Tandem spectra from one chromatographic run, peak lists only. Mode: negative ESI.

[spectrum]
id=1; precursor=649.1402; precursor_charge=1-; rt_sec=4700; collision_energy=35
#Peak m/z|rel. int. [%]
296.8401|25
319.2760|50
327.2061|14
337.3000|25
373.3687|34
397.3272|7
423.2270|19
435.4399|44
464.2238|18
465.3643|16
469.2790|18
529.9583|11
532.2562|11
553.1960|8
559.0777|12
564.1234|21
576.4283|7
577.0411|15
599.6793|16
601.4761|9
605.3336|100
613.5254|43
621.3809|29
630.4996|60
631.6161|6
643.1720|15

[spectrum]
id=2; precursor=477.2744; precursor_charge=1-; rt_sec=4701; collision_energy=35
#Peak m/z|rel. int. [%]
279.2906|100
280.2841|13

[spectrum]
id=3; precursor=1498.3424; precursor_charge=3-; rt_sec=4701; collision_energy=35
#Peak m/z|rel. int. [%]
1130.0828|45
1372.3591|100

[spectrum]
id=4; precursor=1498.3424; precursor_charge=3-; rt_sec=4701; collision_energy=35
#Peak m/z|rel. int. [%]
934.6295|16
1087.2178|32
1250.6130|51
1466.5299|36
1966.0754|100

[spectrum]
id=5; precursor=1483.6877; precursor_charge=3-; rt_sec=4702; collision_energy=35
#Peak m/z|rel. int. [%]
646.4243|2
1299.1189|2
1308.9751|15
1323.6897|3
1342.0938|3
1365.2645|8
1380.0477|3
1424.4199|5
1437.8407|3
1443.9176|7
1447.2035|8
1447.8683|6
1452.3583|8
1453.7157|100
1454.7305|2
1456.3716|6
1458.3767|28
1462.2866|24
1463.1730|5
1465.0153|3
1467.6874|6
1468.4858|10
1600.9065|7
1718.2975|3
1760.5339|3
1848.1019|9
1870.0540|5
1878.7137|4
1879.4821|7
1890.7498|4
1897.4333|3
1940.6219|2
1955.3314|5
1963.4010|4
1986.0385|8

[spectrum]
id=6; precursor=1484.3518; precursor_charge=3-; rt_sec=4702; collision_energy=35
#Peak m/z|rel. int. [%]
1309.5867|16
1310.3010|4
1324.4951|4
1342.3223|3
1365.7654|3
1380.6055|3
1438.4762|5
1439.8868|4
1444.4854|13
1448.5670|15
1453.0912|9
1454.3917|100
1456.8002|4
1459.0409|30
1462.9872|37
1469.0382|11
1611.0765|2
1848.9315|5
1964.7726|8
1965.4305|9
1977.7335|2
1986.5164|5
1987.4459|10

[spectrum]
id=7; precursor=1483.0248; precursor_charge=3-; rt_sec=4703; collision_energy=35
#Peak m/z|rel. int. [%]
1299.3738|2
1303.4731|4
1309.5804|15
1310.2295|5
1324.4041|10
1332.2982|3
1359.7837|2
1365.6750|7
1380.0682|3
1380.6897|2
1392.5947|3
1438.4072|5
1443.9828|2
1444.6177|7
1448.4276|14
1453.1885|7
1454.4498|100
1459.1591|31
1463.1066|30
1469.1488|15
1610.9501|2
1840.1058|3
1848.8197|5
1871.2223|3
1879.6049|2
1964.8914|5
1965.6969|3
1986.5282|5
1987.2723|15

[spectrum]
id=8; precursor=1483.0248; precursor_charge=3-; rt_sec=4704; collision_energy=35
#Peak m/z|rel. int. [%]
1309.2904|13
1323.7098|9
1365.4406|3
1377.0735|2
1409.1851|4
1438.1232|3
1441.8906|2
1443.8048|6
1447.6793|12
1452.4165|5
1453.7629|100
1456.6246|4
1458.4663|23
1459.2599|2
1461.8876|3
1462.4919|34
1468.4075|9
1847.9158|4
1848.6442|2
1870.5809|2
1963.8845|5
1964.6583|2
1985.5774|2
1986.2992|11

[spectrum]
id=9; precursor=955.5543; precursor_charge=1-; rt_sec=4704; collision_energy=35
#Peak m/z|rel. int. [%]
477.4319|24
501.2124|12
603.0002|25
639.4985|10
779.3397|38
783.0961|19
811.8636|14
828.9338|18
843.6472|6
859.6010|23
867.3199|9
877.4888|14
882.0517|31
883.7995|18
893.3300|15
910.5477|9
911.3265|74
922.9872|100
934.1631|11
937.5359|15
940.7969|14

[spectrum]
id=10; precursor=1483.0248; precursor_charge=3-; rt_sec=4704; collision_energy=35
#Peak m/z|rel. int. [%]
673.1595|4
689.3311|6
763.0878|8
858.5109|4
1227.3776|7
1299.2393|14
1308.7181|58
1341.8726|7
1405.1462|6
1413.8556|4
1422.6495|7
1446.5614|4
1447.4984|13
1450.8376|6
1453.4586|100
1456.1754|6
1458.1221|53
1458.7612|4
1462.1768|54
1463.1046|10
1467.2424|5
1468.3776|22
1469.4066|5
1594.3636|9
1833.1747|5
1839.4037|4
1847.9265|26
1860.9636|5
1864.2430|5
1870.3221|8
1878.8685|7
1963.6493|31
1964.6360|5
1971.0931|4
1985.3903|17
1986.0032|9

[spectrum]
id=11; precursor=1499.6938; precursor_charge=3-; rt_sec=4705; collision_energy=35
#Peak m/z|rel. int. [%]
1140.5168|100
1164.1283|33
1455.6755|51

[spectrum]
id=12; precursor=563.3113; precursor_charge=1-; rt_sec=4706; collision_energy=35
#Peak m/z|rel. int. [%]
269.0858|18
431.1979|3
503.4103|100

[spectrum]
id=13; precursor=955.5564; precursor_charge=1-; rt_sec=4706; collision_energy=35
#Peak m/z|rel. int. [%]
413.3119|21
477.4291|25
625.6398|86
632.4418|67
709.2612|35
717.5215|30
721.6249|11
775.5191|11
785.3433|26
850.6899|10
863.2854|23
893.8448|29
909.1296|94
911.3516|100
922.0162|38
927.3978|38
937.5545|60

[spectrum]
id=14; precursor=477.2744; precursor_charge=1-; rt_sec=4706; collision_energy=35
#Peak m/z|rel. int. [%]
279.3467|33
280.2762|100

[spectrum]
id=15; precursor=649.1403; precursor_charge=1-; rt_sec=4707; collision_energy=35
#Peak m/z|rel. int. [%]
255.1359|7
272.0473|2
310.9298|9
370.0588|4
371.1020|5
413.4013|7
422.9445|7
427.3478|5
435.3301|2
447.5474|4
503.6502|3
509.5506|6
537.2392|6
547.7762|3
550.5092|3
551.8182|10
581.3524|3
588.4227|4
605.2806|100
611.6246|5
612.9440|2
616.4984|6
631.1596|18

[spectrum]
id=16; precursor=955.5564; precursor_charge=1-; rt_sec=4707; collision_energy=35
#Peak m/z|rel. int. [%]
478.1928|9
530.4005|52
552.1581|24
574.8526|8
603.3951|27
626.1837|100
626.9816|17
640.2868|70
772.4819|9
839.4797|19
860.6554|42
861.4600|35
894.8833|12
912.1362|45
912.8325|18
934.5837|15
937.2610|12
938.3461|38

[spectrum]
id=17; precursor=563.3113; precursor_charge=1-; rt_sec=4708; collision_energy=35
#Peak m/z|rel. int. [%]
269.0683|20
431.1837|4
503.4355|100

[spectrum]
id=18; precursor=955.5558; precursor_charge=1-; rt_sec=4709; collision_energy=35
#Peak m/z|rel. int. [%]
279.1790|100
295.3637|9
333.3932|17
387.1362|17
459.5057|8
461.6621|26
477.0970|12
477.7175|8
672.2744|7
674.8332|12
707.5093|10
772.3228|13
822.6320|6
831.1214|10
911.6577|6
925.0755|9
938.9941|73
940.9949|14
953.0012|43

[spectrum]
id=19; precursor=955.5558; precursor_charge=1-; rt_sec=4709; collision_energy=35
#Peak m/z|rel. int. [%]
280.0027|11
478.7182|12
611.7145|8
626.6825|29
646.0652|22
662.5999|39
798.4958|16
806.1237|55
808.6635|33
838.5882|26
860.5958|100
875.5521|60
893.9666|13
910.2580|15
912.6891|23
920.5190|21

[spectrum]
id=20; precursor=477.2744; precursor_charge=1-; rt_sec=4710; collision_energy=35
#Peak m/z|rel. int. [%]
279.3707|39
280.2861|100
281.3795|14

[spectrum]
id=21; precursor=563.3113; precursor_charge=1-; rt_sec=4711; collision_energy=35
#Peak m/z|rel. int. [%]
269.1404|36
431.2574|8
503.3516|100

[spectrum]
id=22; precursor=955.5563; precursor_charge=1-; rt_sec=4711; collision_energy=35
#Peak m/z|rel. int. [%]
309.1518|11
616.1799|12
626.2857|100
662.5999|62
727.0817|17
789.6150|8
860.2462|13
860.9272|37
892.9462|21
895.8199|14
910.6452|30
926.2589|7
929.1041|15

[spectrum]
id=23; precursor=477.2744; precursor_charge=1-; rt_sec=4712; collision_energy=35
#Peak m/z|rel. int. [%]
279.3456|38
280.3120|100
281.3763|12

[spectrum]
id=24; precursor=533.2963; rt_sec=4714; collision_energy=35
#Peak m/z|rel. int. [%]
251.2917|45
253.1175|5
304.9738|2
349.2481|2
357.0989|2
372.3056|2
449.1895|3
487.2831|100
491.5723|3
497.4195|6
498.2330|5
513.7032|2
515.7059|6

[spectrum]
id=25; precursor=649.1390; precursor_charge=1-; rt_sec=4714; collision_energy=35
#Peak m/z|rel. int. [%]
215.1351|2
309.0220|3
447.3230|2
485.2072|3
493.1943|3
537.4222|3
565.1262|3
575.8439|5
587.5474|9
589.3832|6
602.4200|4
603.2976|3
605.3348|100
606.1055|3
611.3896|3
613.7469|3
615.4225|3
621.2101|3
630.4885|7
631.5127|3

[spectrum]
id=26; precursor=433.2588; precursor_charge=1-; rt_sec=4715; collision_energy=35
#Peak m/z|rel. int. [%]
144.9444|100
162.9862|4
287.3546|15
387.2328|7
414.9187|4
418.1556|15

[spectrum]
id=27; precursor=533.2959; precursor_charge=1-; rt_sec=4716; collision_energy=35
#Peak m/z|rel. int. [%]
251.2967|64
253.2737|7
279.2019|3
381.1910|3
437.3602|3
439.2366|3
449.1006|3
459.3449|5
465.3837|2
487.1702|100
489.4005|6
496.5480|4
497.1544|3
498.3772|3
501.4705|3
515.3677|2
516.2961|3

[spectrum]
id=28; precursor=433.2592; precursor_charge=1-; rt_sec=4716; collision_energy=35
#Peak m/z|rel. int. [%]
144.9991|100
163.0908|4
387.2011|6
415.4887|5
418.2087|7

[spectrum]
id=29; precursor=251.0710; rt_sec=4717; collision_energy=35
#Peak m/z|rel. int. [%]
79.9762|3
117.8495|2
123.0088|6
137.0629|37
139.0604|5
151.0172|9
153.1172|5
163.0674|6
165.0564|13
167.2097|4
178.9551|2
189.1703|7
194.1046|27
195.1422|25
206.1247|5
207.0675|100
208.1128|31
209.1006|12
222.0620|11
223.1137|58
224.1125|4
231.1756|4
233.1810|84

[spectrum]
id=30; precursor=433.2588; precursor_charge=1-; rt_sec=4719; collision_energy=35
#Peak m/z|rel. int. [%]
144.9366|100
162.9950|5
287.3328|17
387.2788|7
415.3459|4
417.9959|4

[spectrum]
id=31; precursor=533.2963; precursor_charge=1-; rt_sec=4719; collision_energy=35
#Peak m/z|rel. int. [%]
251.2497|39
253.2060|4
271.1634|2
399.2563|2
487.1536|100
488.3087|2
496.2960|2
497.3738|5
498.2349|4
501.2248|3
515.2323|6

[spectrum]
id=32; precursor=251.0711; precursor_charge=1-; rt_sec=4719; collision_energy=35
#Peak m/z|rel. int. [%]
96.9800|5
105.0518|4
108.9042|3
110.9964|5
137.1662|19
141.1629|4
151.1897|6
154.0777|4
158.8530|6
161.0710|5
163.0831|2
164.9830|31
167.1259|9
171.1840|2
176.8584|4
179.1902|11
183.0055|12
191.1381|8
193.2272|7
197.1024|3
207.0685|77
207.9503|23
209.0810|24
219.0314|2
221.9692|9
223.1063|100
224.0999|13
233.1439|45

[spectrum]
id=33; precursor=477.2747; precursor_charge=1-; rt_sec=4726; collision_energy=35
#Peak m/z|rel. int. [%]
279.2800|100

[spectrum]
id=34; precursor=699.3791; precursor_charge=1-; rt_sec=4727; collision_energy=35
#Peak m/z|rel. int. [%]
397.4451|4
399.1990|4
465.4216|2
513.4262|3
527.1913|4
625.3703|3
653.7104|23
654.9501|100
655.5564|58
657.0687|7
682.0363|5
686.8795|6
691.9372|5

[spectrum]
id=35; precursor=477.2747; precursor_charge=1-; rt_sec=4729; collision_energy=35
#Peak m/z|rel. int. [%]
279.2696|100

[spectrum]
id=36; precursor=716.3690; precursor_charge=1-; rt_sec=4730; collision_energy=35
#Peak m/z|rel. int. [%]
332.1672|90
375.2780|20
383.4638|67
403.3914|25
410.2014|20
423.2058|18
441.5044|8
458.3010|19
486.0890|44
515.2626|43
517.4694|100
566.8785|30
635.7153|22
672.5557|71
673.4127|15
680.1508|42
692.8342|16
698.4516|13
700.0364|69
702.0068|85
714.7589|25

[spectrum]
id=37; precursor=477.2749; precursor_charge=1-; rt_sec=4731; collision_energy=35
#Peak m/z|rel. int. [%]
279.2560|100

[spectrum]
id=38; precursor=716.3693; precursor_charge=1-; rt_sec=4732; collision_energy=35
#Peak m/z|rel. int. [%]
319.1218|16
422.4739|10
478.2664|33
497.6066|8
508.3143|7
521.5726|38
545.7170|24
564.1395|32
576.7236|12
586.2336|10
618.9373|10
641.2007|6
654.2664|15
656.5960|27
658.4055|12
670.6971|50
672.9113|24
677.2335|41
680.4761|26
684.8563|48
698.5002|100

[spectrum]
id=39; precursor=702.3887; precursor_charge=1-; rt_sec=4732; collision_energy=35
#Peak m/z|rel. int. [%]
290.2573|2
330.0569|3
398.2087|2
400.3200|2
403.4369|3
439.0616|2
446.2668|16
464.1633|6
571.6036|2
642.8370|2
654.3584|7
655.3918|33
656.3363|100
662.8169|3
684.3304|9

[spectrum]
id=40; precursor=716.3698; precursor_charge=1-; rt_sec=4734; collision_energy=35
#Peak m/z|rel. int. [%]
305.3293|18
307.7040|22
429.4015|19
451.1064|12
524.0209|51
544.2849|35
573.3598|27
590.3392|72
594.2209|20
615.7802|16
663.3980|43
664.7047|40
672.4673|16
679.4578|6
681.4476|19
698.6180|100

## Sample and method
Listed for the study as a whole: Petroselinum crispum, blank sample
Instrument: LTQ-FT (Thermo Fisher Scientific)
Sample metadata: treatment: cultivation shelf grown, 15N labeled; tissue: shoot; cultivar: Paramount
Dataset: LC-MS analysis of parsley
